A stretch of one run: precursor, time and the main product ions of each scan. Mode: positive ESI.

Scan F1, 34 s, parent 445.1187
52.945 5
54.024 4
54.968 4
56.038 5
67.880 8
80.947 6
83.867 4
90.976 8
96.132 4
158.963 11
164.919 8
166.915 6
172.980 5
241.737 8
245.118 4
250.133 5
275.977 6
304.290 5
306.850 9
308.846 100
370.914 5
410.993 5

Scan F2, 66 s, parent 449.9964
59.060 19
88.061 2
171.076 4
187.108 5
188.070 6
220.042 4
221.049 62
264.032 8
265.039 100
386.131 3
432.090 5
432.135 7
449.998 20

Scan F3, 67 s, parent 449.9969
59.060 22
187.106 3
188.070 3
192.048 2
193.055 4
220.041 6
221.049 57
264.031 6
265.039 100
278.095 2
388.144 3
404.139 3
406.157 3
432.091 3
432.139 6
449.997 24

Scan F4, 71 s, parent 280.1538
204.159 5
220.061 1
220.097 1
234.075 1
236.090 1
248.092 1
252.087 1
262.067 1
262.105 4
262.146 1
262.200 2
263.103 1
280.155 100

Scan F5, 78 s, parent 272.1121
100.075 4
148.075 4
149.082 3
153.055 3
154.085 3
166.086 3
170.081 4
172.096 9
176.070 4
178.085 20
180.101 7
192.101 3
194.079 7
198.112 3
204.065 7
206.081 4
208.096 18
210.112 4
212.088 4
212.128 3
218.078 6
222.076 3
224.090 6
226.106 33
236.090 18
254.101 21
254.138 3
272.109 100

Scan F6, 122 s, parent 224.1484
92.118 8
150.054 12
150.091 12
152.071 8
154.050 11
162.091 11
164.069 30
164.107 16
178.050 25
178.085 58
178.123 15
180.101 33
182.081 13
182.117 13
188.108 21
190.797 8
192.065 53
192.102 16
196.060 19
196.076 18
196.097 45
196.112 11
206.044 49
206.079 100
206.116 88
206.136 22
206.154 22
210.074 9

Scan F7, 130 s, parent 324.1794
122.070 5
184.108 7
209.116 5
221.128 6
235.144 5
237.109 14
246.111 5
261.122 11
262.105 13
263.137 9
265.079 4
265.117 12
266.100 6
275.103 7
279.099 8
279.132 31
280.114 11
281.148 6
289.081 5
289.116 15
290.100 9
293.112 20
293.158 35
307.092 23
307.127 100
307.175 13
308.111 15
308.157 6

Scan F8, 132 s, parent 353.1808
212.102 8
246.111 5
261.121 5
263.137 6
271.094 5
273.082 5
275.099 6
277.080 5
289.112 11
290.099 10
291.094 9
291.131 9
293.112 17
303.093 5
307.091 5
307.125 28
307.173 11
308.111 10
309.141 8
311.120 9
317.109 20
318.093 7
321.104 9
325.185 100
335.084 21
335.120 86
335.160 28
336.105 11

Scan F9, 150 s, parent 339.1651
222.076 7
226.081 50
265.120 8
267.180 19
275.103 11
276.088 8
276.119 8
277.121 13
277.165 31
279.099 10
279.134 12
289.118 13
293.114 32
293.151 15
294.094 9
294.134 7
295.174 18
303.102 15
303.134 14
304.082 12
304.118 9
307.092 10
307.129 37
311.124 10
321.108 66
321.146 100
322.093 15
322.129 17

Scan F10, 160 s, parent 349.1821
215.105 5
243.101 6
257.115 4
259.097 4
260.126 4
271.101 5
275.099 6
275.128 5
285.113 7
287.138 41
288.120 5
289.077 6
289.112 12
303.093 9
303.131 41
304.116 6
305.148 13
307.126 7
313.115 7
317.111 21
317.147 4
321.106 8
321.142 13
331.089 16
331.126 100
331.163 21
332.110 10
332.147 5

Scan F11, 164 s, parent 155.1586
91.054 15
92.060 27
121.097 71
155.158 100

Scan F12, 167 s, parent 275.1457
86.096 1
151.073 1
159.080 1
201.089 1
204.101 1
211.112 1
215.084 1
215.106 1
229.086 1
229.099 1
229.123 1
230.081 1
230.118 1
231.113 2
233.128 5
240.102 1
243.078 1
243.111 1
247.078 1
247.111 2
247.145 1
257.058 1
257.093 6
257.128 3
257.155 1
258.076 1
258.111 1
275.142 100

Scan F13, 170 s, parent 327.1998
57.033 11
59.049 10
87.043 7
89.059 100
99.043 13
101.059 96
103.074 19
107.069 13
115.074 7
119.069 7
133.085 48
145.085 60
147.100 9
151.095 8
159.100 5
163.095 21
207.122 9
267.100 4
267.134 4
269.158 4
281.117 5
281.151 5
292.117 3
295.128 4
309.110 8
309.145 13
310.126 8
327.196 55

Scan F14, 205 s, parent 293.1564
105.033 4
153.110 2
171.120 88
172.123 7
275.146 5
293.156 100

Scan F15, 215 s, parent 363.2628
318.135 1
332.113 1
346.128 1
346.165 1
363.262 100

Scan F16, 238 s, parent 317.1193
317.120 100
317.153 11

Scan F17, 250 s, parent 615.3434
614.340 18
615.343 100

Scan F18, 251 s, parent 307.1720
185.136 100
186.139 8
307.172 72

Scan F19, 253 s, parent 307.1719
185.135 100
186.139 7
307.172 84

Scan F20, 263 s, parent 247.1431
147.054 4
159.080 2
159.115 3
173.095 3
174.090 4
174.126 3
187.074 4
187.111 6
188.106 5
200.093 3
201.089 3
201.126 4
202.088 3
202.121 86
204.137 3
205.120 2
212.106 10
215.082 5
218.104 5
219.101 2
219.115 3
227.048 2
229.085 2
229.097 2
229.120 2
229.133 4
230.116 40
247.145 100

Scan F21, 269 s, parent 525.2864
121.064 1
159.080 1
161.045 1
163.075 1
167.070 1
184.073 1
201.092 1
269.114 1
461.195 1
489.180 1
493.127 1
507.180 1
525.285 100

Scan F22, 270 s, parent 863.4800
863.477 100
863.617 4
863.685 4

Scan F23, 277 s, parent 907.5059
907.502 100

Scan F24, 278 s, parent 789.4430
789.441 100
789.566 3
789.622 3

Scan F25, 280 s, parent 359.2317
96.079 2
107.085 7
122.096 6
133.100 7
135.080 12
136.082 2
136.111 4
146.096 3
149.095 10
160.111 4
161.095 11
164.106 8
176.106 5
178.122 5
188.106 3
196.132 7
205.132 51
206.136 9
208.132 2
223.142 3
233.127 2
251.137 3
264.159 2
312.194 5
341.221 6
342.203 5
343.209 2
359.235 100

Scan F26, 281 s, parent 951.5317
951.528 100
951.690 5
951.766 4

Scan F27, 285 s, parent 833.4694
833.467 100
833.600 4
833.664 3

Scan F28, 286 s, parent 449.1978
92.996 35
137.075 35
147.906 37
161.096 54
180.101 59
209.122 34
249.859 36
271.769 40
274.141 36
314.708 36
319.071 32
371.151 35
405.148 84
431.125 70
431.167 80
431.285 100
431.395 37

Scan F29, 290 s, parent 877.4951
877.492 100
877.636 4
877.705 4

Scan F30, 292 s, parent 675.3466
176.106 27
177.110 4
206.117 3
234.111 3
235.115 1
293.147 1
601.345 24
602.348 13
603.350 2
675.345 100

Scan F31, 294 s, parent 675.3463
176.106 22
177.113 2
206.118 2
234.113 3
601.345 24
602.348 5
675.346 100

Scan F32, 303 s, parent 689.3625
190.122 23
191.128 2
220.132 9
248.127 17
307.165 3
615.360 21
616.368 4
689.361 100

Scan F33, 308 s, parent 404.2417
344.220 45
404.238 100

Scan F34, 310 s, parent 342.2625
58.062 1
58.065 8
81.070 1
84.080 1
123.116 12
140.142 10
203.126 1
259.156 1
342.265 100

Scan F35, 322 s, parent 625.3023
625.297 100
625.371 17

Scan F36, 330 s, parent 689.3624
176.106 42
177.110 5
184.072 2
206.117 4
216.100 1
234.111 4
293.150 1
601.344 35
602.347 12
689.360 100

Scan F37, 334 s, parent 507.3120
151.074 1
430.180 1
463.190 1
475.157 1
489.203 1
489.296 1
490.197 1
490.309 1
507.315 100

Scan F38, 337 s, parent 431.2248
135.080 1
325.143 1
339.159 1
353.174 1
371.151 1
371.184 1
385.203 1
387.178 1
395.184 1
399.141 1
413.150 1
413.200 1
431.221 100

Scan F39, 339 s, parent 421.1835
135.080 8
234.111 8
283.132 7
297.145 8
301.141 6
311.125 6
311.162 6
315.121 6
315.156 7
325.140 9
329.137 6
329.168 6
339.155 6
343.115 7
343.151 11
357.165 11
359.181 7
361.126 7
361.165 7
371.150 7
375.181 9
377.153 9
385.162 7
389.113 7
389.162 10
403.133 7
403.172 16
421.190 100

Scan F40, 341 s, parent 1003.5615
69.951 1
105.972 2
167.150 2
192.931 2
199.065 2
202.806 2
251.761 2
279.881 2
346.819 2
435.216 2
475.248 11
493.259 33
494.261 5
495.677 2
533.292 20
534.293 3
542.137 2
551.301 38
552.304 7
591.330 6
609.339 8
1003.559 100

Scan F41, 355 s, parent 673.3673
52.939 1
62.954 1
76.958 1
128.069 1
135.079 1
149.187 1
156.101 5
176.106 34
177.112 3
184.074 1
192.102 1
193.106 1
206.117 6
207.135 1
216.101 2
234.111 6
239.127 1
251.125 1
320.094 1
349.012 1
349.179 2
391.727 1
420.121 1
572.935 1
585.350 35
586.345 3
607.548 1
673.367 100

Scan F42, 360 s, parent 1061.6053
66.978 2
119.943 2
125.878 2
160.889 2
307.967 2
403.314 2
475.246 5
493.259 24
494.260 3
513.998 2
533.290 19
551.300 41
552.305 9
569.852 2
591.331 17
592.330 4
609.343 18
610.339 4
649.367 2
847.842 3
962.223 2
962.969 2
979.042 2
1006.430 2
1061.600 100

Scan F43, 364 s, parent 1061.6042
475.250 6
493.259 21
494.260 4
533.289 17
534.292 5
551.301 44
552.302 9
591.331 18
592.332 3
609.343 22
610.349 6
649.369 3
667.372 3
1061.601 100

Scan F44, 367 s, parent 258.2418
214.041 1
258.242 100

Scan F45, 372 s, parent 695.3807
133.101 7
137.094 7
147.079 6
171.054 7
184.072 15
187.110 6
219.165 6
267.176 6
268.728 6
337.127 7
362.183 6
387.226 8
417.392 7
437.531 6
472.001 7
526.050 6
619.611 10
695.382 100

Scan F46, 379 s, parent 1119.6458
93.871 3
129.087 3
472.057 3
493.259 13
494.255 5
533.291 16
534.288 8
551.299 41
552.301 19
584.676 3
591.334 19
592.331 8
609.343 31
610.345 10
649.366 10
667.373 9
668.379 9
1100.555 3
1119.642 100

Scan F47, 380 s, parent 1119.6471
475.244 4
493.260 13
533.287 11
534.288 6
551.301 46
552.301 16
591.332 19
592.328 9
609.344 31
610.350 11
649.379 11
650.369 5
667.376 8
668.384 4
1119.642 100

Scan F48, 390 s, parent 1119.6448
493.255 13
533.289 15
534.291 9
551.300 51
552.305 17
591.333 20
592.329 7
609.342 36
610.345 27
667.381 15
668.381 10
1119.641 100

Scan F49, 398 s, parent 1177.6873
64.982 5
66.951 5
138.120 5
149.038 5
190.014 6
193.147 6
195.127 5
402.285 9
493.258 16
494.109 5
533.289 11
551.300 33
552.304 20
591.330 30
592.333 13
609.342 49
610.344 19
649.373 13
650.375 15
667.386 25
668.383 12
707.408 7
763.323 5
870.472 5
944.083 5
1000.611 5
1099.186 5
1177.683 100

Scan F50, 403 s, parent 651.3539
51.016 3
60.901 3
63.968 3
67.965 3
77.921 3
102.988 3
111.043 3
133.101 6
137.096 3
222.891 3
262.796 4
262.922 4
371.187 3
413.803 4
475.066 3
491.115 4
557.737 3
625.863 4
651.362 100

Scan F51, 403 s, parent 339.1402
161.096 1
177.091 1
191.106 1
229.121 2
233.115 2
237.127 2
247.093 2
251.106 1
251.143 2
261.111 1
261.145 2
265.104 2
265.122 1
275.164 1
279.101 1
279.137 2
279.175 1
289.143 2
293.155 2
293.189 2
297.147 2
307.116 1
307.153 2
311.128 2
311.163 2
321.144 2
321.180 3
339.140 100

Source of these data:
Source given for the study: environmental samples
Mass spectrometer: LTQ Orbitrap Elite
Material: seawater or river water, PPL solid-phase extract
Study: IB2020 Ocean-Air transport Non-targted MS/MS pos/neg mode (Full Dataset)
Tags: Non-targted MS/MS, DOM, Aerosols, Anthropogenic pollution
